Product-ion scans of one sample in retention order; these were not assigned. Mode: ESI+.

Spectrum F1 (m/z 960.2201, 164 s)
mz,intensity
339.1811,56
340.1900,20
341.1993,39
342.2018,5
343.2119,5
357.1914,8
622.0298,8
639.7433,4
644.0089,100
645.0120,19

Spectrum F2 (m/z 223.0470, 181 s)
mz,intensity
73.0161,6
169.0142,9
190.9817,80
191.9839,11
192.9819,12
196.9597,7
207.0148,87
208.0144,12
208.9942,100
209.9948,14
210.9933,6

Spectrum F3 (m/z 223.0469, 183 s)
mz,intensity
73.0154,5
132.9884,5
169.0138,7
190.9818,64
191.9822,8
192.9801,5
194.9772,4
196.9558,4
207.0142,86
208.0155,9
208.9939,100
209.9937,15
210.9920,5

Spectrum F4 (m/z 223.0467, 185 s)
mz,intensity
84.9294,5
132.9892,8
151.0022,5
167.0332,4
169.0138,11
176.9614,5
180.9602,4
189.0026,5
190.9821,74
191.9811,12
207.0148,84
208.0150,15
208.9939,100
209.9931,13
210.9900,8

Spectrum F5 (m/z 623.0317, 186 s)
mz,intensity
269.9234,4
287.9351,4
289.9310,8
331.9427,10
351.9510,7
373.9554,5
393.9637,22
413.9705,14
415.9669,13
455.9829,18
457.9799,5
475.9899,21
477.9851,33
478.9800,4
540.0039,91
541.0048,10
558.0153,29
623.0321,100

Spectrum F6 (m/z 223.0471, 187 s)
mz,intensity
84.9292,14
109.0120,7
114.8912,8
132.9871,10
140.9404,7
158.9507,16
159.9496,8
169.0160,20
176.9592,8
190.9820,73
191.9807,24
192.9760,8
194.9713,11
196.9493,9
207.0145,76
208.0169,22
208.9944,100
209.9960,10

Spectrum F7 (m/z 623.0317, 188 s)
mz,intensity
289.9312,5
291.9265,4
329.9472,4
331.9447,10
351.9502,8
373.9554,4
393.9638,17
413.9691,12
415.9656,11
455.9822,15
457.9795,5
475.9895,19
477.9851,32
540.0027,84
541.0042,9
558.0148,27
623.0312,100

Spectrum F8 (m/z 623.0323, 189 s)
mz,intensity
289.9321,5
291.9249,4
331.9443,9
351.9515,7
393.9635,16
413.9698,12
415.9658,10
455.9825,15
457.9785,5
475.9888,18
477.9857,27
478.9822,4
540.0045,81
541.0074,10
558.0151,29
623.0315,100

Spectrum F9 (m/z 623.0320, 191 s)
mz,intensity
125.9666,4
287.9352,4
289.9309,6
331.9450,9
351.9502,7
353.9477,4
373.9560,4
393.9639,20
413.9695,12
415.9655,12
455.9826,16
457.9791,5
475.9898,20
477.9849,31
540.0042,83
541.0079,10
558.0161,27
623.0322,100

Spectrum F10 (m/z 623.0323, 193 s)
mz,intensity
287.9348,4
289.9312,6
329.9470,4
331.9435,11
351.9508,7
373.9559,4
393.9640,21
413.9705,12
415.9667,11
455.9820,17
457.9792,5
475.9892,20
477.9850,33
478.9851,4
540.0041,85
541.0055,9
558.0149,28
623.0319,100

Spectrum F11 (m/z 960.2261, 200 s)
mz,intensity
339.1832,59
340.1901,13
341.2014,48
343.1791,5
357.1949,19
358.1961,11
562.8229,8
622.0234,7
644.0125,100
645.0115,18
646.0037,6

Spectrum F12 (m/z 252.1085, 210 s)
mz,intensity
106.0376,6
150.0302,14
178.0294,13
196.0421,100
197.0466,12
224.0760,13

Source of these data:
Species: Cyanobacteria
Mass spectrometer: maXis
Preparation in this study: Extracts and SPE fractions; UltiMate 3000 UPLC, Kinetex 1.7 um C18 column (50x2.1 mm), maXis Impact HD Q-TOF with ESI, Bruker.
Study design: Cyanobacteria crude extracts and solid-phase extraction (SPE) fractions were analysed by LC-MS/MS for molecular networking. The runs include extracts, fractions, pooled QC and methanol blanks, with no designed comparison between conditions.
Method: C18 reversed phase, ESI, maXis Q-TOF
Title: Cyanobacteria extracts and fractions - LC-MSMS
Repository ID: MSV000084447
